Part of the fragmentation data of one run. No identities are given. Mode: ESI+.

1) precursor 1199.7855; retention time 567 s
peak_mz = 226.949; 362.918; 373.237; 731.402; 741.567; 1128.835; 1129.838; 1197.746; 1199.784
Abundance = 2; 2; 2; 2; 2; 2; 1; 2; 100

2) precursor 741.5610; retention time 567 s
peak_mz = 157.119; 216.930; 249.158; 319.213; 321.247; 334.225; 351.242; 385.236; 399.255; 409.254; 443.269; 451.289; 625.489; 630.365; 709.470; 737.443; 737.548; 738.533; 739.148; 739.345; 739.549; 741.567
Abundance = 2; 2; 2; 2; 2; 2; 5; 3; 3; 2; 2; 3; 3; 2; 2; 2; 4; 5; 3; 4; 83; 100

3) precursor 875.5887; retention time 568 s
peak_mz = 259.098; 277.100; 305.103; 323.117; 324.117; 362.163; 379.180; 380.181; 704.445; 739.500; 739.560; 741.523; 741.572; 742.539; 813.610; 815.567; 816.572; 872.522; 872.622; 873.606; 873.701; 875.585
Abundance = 5; 14; 18; 37; 13; 7; 7; 8; 5; 7; 9; 7; 12; 5; 5; 10; 11; 6; 36; 33; 5; 100

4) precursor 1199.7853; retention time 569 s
peak_mz = 150.121; 226.958; 401.333; 430.928; 676.384; 679.381; 734.432; 1129.849; 1130.832; 1197.788; 1199.784
Abundance = 4; 22; 4; 4; 4; 4; 4; 6; 4; 5; 100

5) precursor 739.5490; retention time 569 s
peak_mz = 111.009; 270.965; 349.275; 351.243; 352.234; 363.251; 419.247; 455.254; 458.295; 735.568; 736.483; 736.532; 737.448; 737.539; 739.540
Abundance = 2; 3; 2; 5; 2; 3; 5; 2; 2; 4; 3; 4; 4; 16; 100

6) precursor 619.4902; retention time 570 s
peak_mz = 277.216; 289.941; 309.245; 331.224; 331.948; 332.230; 334.249; 361.238; 363.246; 364.170; 364.248; 393.971; 415.966; 455.994; 475.991; 477.993; 540.003; 540.994; 558.005; 616.496; 617.466; 619.486
Abundance = 2; 3; 2; 28; 2; 6; 2; 2; 46; 2; 7; 2; 2; 2; 3; 5; 13; 2; 3; 3; 5; 100

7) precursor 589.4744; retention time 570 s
peak_mz = 111.123; 158.938; 293.178; 293.208; 304.193; 305.156; 305.202; 319.226; 331.221; 332.217; 333.241; 334.204; 334.242; 335.243; 587.456; 589.470
Abundance = 4; 3; 7; 10; 3; 4; 7; 4; 37; 6; 100; 5; 18; 4; 23; 76

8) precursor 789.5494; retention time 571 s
peak_mz = 207.104; 233.083; 235.105; 279.087; 297.099; 298.100; 331.222; 353.159; 419.268; 505.276; 617.400; 674.460; 677.423; 678.416; 723.508; 723.547; 729.521; 730.499; 730.544; 786.587; 787.598; 789.547
Abundance = 10; 4; 5; 14; 19; 5; 4; 5; 3; 4; 8; 3; 10; 3; 4; 5; 14; 4; 7; 8; 15; 100

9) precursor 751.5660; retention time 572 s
peak_mz = 217.197; 218.916; 317.248; 335.247; 363.300; 366.273; 411.262; 413.181; 413.258; 419.255; 427.278; 453.269; 469.315; 470.315; 683.524; 684.529; 685.537; 702.482; 748.501; 748.568; 749.544; 751.564
Abundance = 1; 1; 1; 1; 1; 1; 1; 1; 2; 1; 4; 1; 4; 1; 4; 2; 1; 1; 1; 1; 3; 100

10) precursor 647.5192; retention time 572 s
peak_mz = 209.119; 216.930; 331.225; 333.254; 335.258; 337.233; 349.220; 351.161; 351.250; 352.252; 353.250; 361.226; 361.274; 363.249; 364.242; 377.265; 391.261; 391.281; 644.517; 645.289; 645.497; 647.513
Abundance = 4; 4; 7; 3; 3; 4; 5; 5; 52; 9; 5; 6; 3; 16; 4; 3; 5; 6; 3; 3; 63; 100

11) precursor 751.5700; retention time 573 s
peak_mz = 365.223; 413.245; 427.186; 427.281; 428.279; 429.291; 469.311; 681.520; 683.325; 683.520; 684.525; 685.537; 686.541; 709.519; 748.509; 749.462; 749.552; 751.568
Abundance = 1; 1; 1; 18; 5; 2; 5; 1; 1; 42; 19; 4; 1; 1; 1; 1; 2; 100

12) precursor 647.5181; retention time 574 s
peak_mz = 158.962; 249.119; 263.218; 309.235; 319.248; 321.236; 331.219; 337.232; 349.236; 351.250; 352.238; 363.179; 363.245; 364.257; 391.232; 391.286; 393.275; 605.403; 644.509; 645.337; 645.506; 647.518
Abundance = 6; 4; 4; 5; 4; 4; 10; 5; 16; 52; 14; 5; 24; 10; 8; 6; 4; 4; 6; 8; 86; 100

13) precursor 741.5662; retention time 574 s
peak_mz = 237.116; 301.198; 354.305; 419.235; 427.271; 675.500; 677.495; 683.486; 683.533; 684.526; 685.490; 737.417; 737.521; 738.462; 738.560; 739.356; 739.549; 741.565
Abundance = 5; 9; 6; 11; 10; 8; 6; 16; 19; 15; 6; 6; 6; 8; 17; 6; 91; 100

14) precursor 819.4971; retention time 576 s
peak_mz = 158.969; 161.134; 184.073; 319.225; 333.253; 427.279; 428.280; 429.299; 683.401; 683.522; 684.355; 684.410; 684.521; 685.394; 685.480; 685.533; 753.563; 815.601; 816.537; 816.579; 817.549; 817.593
Abundance = 6; 2; 3; 3; 3; 38; 9; 4; 8; 100; 3; 3; 43; 3; 7; 8; 5; 4; 2; 3; 8; 10

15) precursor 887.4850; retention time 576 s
peak_mz = 158.968; 159.971; 226.952; 227.955; 374.129; 374.164; 427.216; 427.279; 683.436; 683.529; 684.529; 685.529; 752.544; 753.561; 772.475; 817.631; 818.643; 824.596; 825.582; 884.498; 884.622; 885.625
Abundance = 81; 4; 100; 6; 6; 4; 4; 4; 4; 26; 13; 4; 4; 8; 6; 6; 5; 7; 5; 7; 46; 34

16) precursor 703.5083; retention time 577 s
peak_mz = 158.966; 209.118; 226.942; 286.144; 321.239; 322.166; 337.249; 367.130; 371.290; 372.296; 377.265; 419.264; 479.263; 480.264; 591.381; 592.392; 593.389; 633.489; 700.467; 701.497; 701.530; 703.510
Abundance = 1; 2; 2; 2; 1; 2; 1; 2; 4; 2; 2; 1; 5; 2; 20; 8; 2; 1; 1; 2; 3; 100

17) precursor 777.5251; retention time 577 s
peak_mz = 158.970; 167.076; 226.945; 275.191; 329.218; 385.341; 386.358; 427.232; 427.281; 428.262; 428.283; 645.490; 709.415; 709.537; 710.531; 711.479; 711.535; 739.531; 773.562; 774.577; 775.472; 775.557
Abundance = 5; 5; 15; 6; 5; 6; 5; 13; 41; 9; 12; 6; 12; 100; 46; 8; 33; 6; 8; 7; 6; 15

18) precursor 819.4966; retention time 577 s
peak_mz = 158.967; 184.074; 337.256; 427.280; 428.259; 428.300; 681.478; 683.397; 683.518; 684.518; 685.518; 685.548; 751.562; 753.558; 754.574; 755.578; 815.511; 816.603; 816.645; 817.457; 817.550; 817.627
Abundance = 10; 6; 5; 25; 9; 7; 5; 5; 100; 37; 5; 7; 5; 6; 4; 10; 4; 5; 5; 5; 10; 30

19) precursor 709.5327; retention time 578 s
peak_mz = 107.979; 167.108; 184.076; 200.957; 231.169; 305.183; 321.191; 321.260; 322.157; 385.309; 413.269; 425.232; 425.262; 427.280; 428.289; 705.534; 706.418; 706.510; 707.389; 707.450; 707.521; 709.531
Abundance = 6; 7; 6; 17; 6; 6; 6; 8; 6; 6; 9; 6; 20; 67; 20; 13; 8; 34; 6; 21; 46; 100

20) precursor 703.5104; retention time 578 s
peak_mz = 161.133; 226.959; 276.164; 286.146; 322.172; 367.150; 371.297; 372.300; 417.203; 434.289; 461.253; 479.262; 480.260; 591.221; 591.385; 592.305; 592.389; 593.391; 633.514; 700.475; 701.519; 703.509
Abundance = 1; 3; 1; 2; 1; 1; 2; 1; 1; 1; 2; 7; 3; 1; 27; 2; 8; 2; 2; 1; 2; 100

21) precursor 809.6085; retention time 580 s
peak_mz = 184.073; 325.100; 337.258; 395.205; 427.278; 447.344; 454.271; 527.325; 557.354; 683.525; 684.536; 723.553; 739.586; 740.566; 741.479; 741.566; 750.564; 806.580; 807.425; 807.544; 807.591; 809.608
Abundance = 3; 2; 2; 3; 5; 3; 2; 4; 3; 7; 7; 3; 6; 3; 3; 4; 2; 3; 3; 4; 2; 100

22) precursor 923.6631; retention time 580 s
peak_mz = 153.033; 158.973; 216.916; 226.936; 226.952; 265.948; 643.431; 722.543; 787.567; 788.550; 853.511; 853.559; 853.615; 854.592; 859.616; 919.637; 920.569; 921.614; 921.688; 921.979; 922.032; 923.658
Abundance = 5; 11; 5; 17; 18; 6; 6; 8; 8; 9; 6; 5; 5; 10; 7; 12; 8; 11; 9; 9; 6; 100

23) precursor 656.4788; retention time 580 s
peak_mz = 209.123; 216.926; 226.938; 277.166; 333.244; 351.245; 365.246; 375.242; 377.226; 377.265; 587.480; 589.476; 590.471; 591.497; 617.520; 618.474; 653.419; 653.465; 653.520; 654.433; 654.504; 656.476
Abundance = 45; 34; 35; 20; 36; 22; 32; 30; 23; 100; 38; 64; 31; 65; 30; 33; 43; 52; 26; 24; 20; 53

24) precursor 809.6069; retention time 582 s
peak_mz = 115.083; 184.076; 200.963; 226.954; 383.334; 387.259; 403.321; 527.298; 527.354; 683.519; 738.550; 739.500; 739.543; 739.613; 740.553; 741.565; 741.599; 767.587; 805.587; 807.502; 807.584; 809.607
Abundance = 1; 1; 1; 1; 1; 1; 1; 1; 2; 3; 1; 1; 2; 1; 1; 1; 1; 1; 1; 1; 1; 100

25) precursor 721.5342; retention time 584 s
peak_mz = 214.167; 226.953; 265.147; 265.183; 265.217; 273.146; 317.246; 319.236; 323.264; 335.252; 427.281; 441.263; 463.314; 589.421; 589.467; 653.499; 691.476; 717.500; 718.466; 718.574; 719.533; 721.536
Abundance = 3; 5; 2; 4; 3; 3; 3; 3; 3; 3; 4; 3; 3; 3; 4; 4; 3; 2; 4; 9; 7; 100

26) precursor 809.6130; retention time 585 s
peak_mz = 158.972; 166.068; 427.282; 433.334; 437.088; 518.321; 522.289; 527.247; 527.352; 684.466; 684.518; 738.534; 738.591; 739.517; 739.589; 741.560; 806.668; 807.604; 809.610
Abundance = 3; 3; 3; 2; 2; 3; 3; 3; 5; 3; 3; 4; 3; 3; 4; 3; 3; 3; 100

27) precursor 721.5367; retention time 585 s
peak_mz = 378.908; 392.210; 437.202; 437.232; 587.473; 593.396; 651.467; 682.485; 717.492; 718.568; 719.493; 719.540; 721.532
Abundance = 5; 4; 5; 4; 5; 4; 6; 4; 5; 12; 10; 13; 100

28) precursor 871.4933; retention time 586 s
peak_mz = 137.104; 158.968; 159.972; 199.150; 226.885; 226.952; 227.956; 411.263; 417.154; 668.466; 735.502; 735.545; 737.465; 737.565; 738.522; 738.582; 803.560; 867.616; 868.592; 868.658; 869.602
Abundance = 3; 73; 3; 3; 5; 100; 4; 3; 3; 3; 4; 6; 4; 6; 3; 11; 3; 3; 4; 3; 6

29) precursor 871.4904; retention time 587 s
peak_mz = 158.967; 159.971; 226.954; 227.954; 279.143; 331.187; 589.392; 667.514; 736.566; 737.427; 737.518; 737.584; 738.561; 867.642; 868.612; 869.612
Abundance = 100; 7; 92; 5; 4; 4; 4; 6; 4; 8; 8; 15; 5; 5; 5; 12

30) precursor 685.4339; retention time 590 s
peak_mz = 683.520; 685.434
Abundance = 1; 100

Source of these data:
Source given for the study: animalia
Instrument: maXis
Preparation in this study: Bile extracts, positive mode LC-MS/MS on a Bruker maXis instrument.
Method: positive mode LC-MS/MS, maXis
Material: bile
Dataset: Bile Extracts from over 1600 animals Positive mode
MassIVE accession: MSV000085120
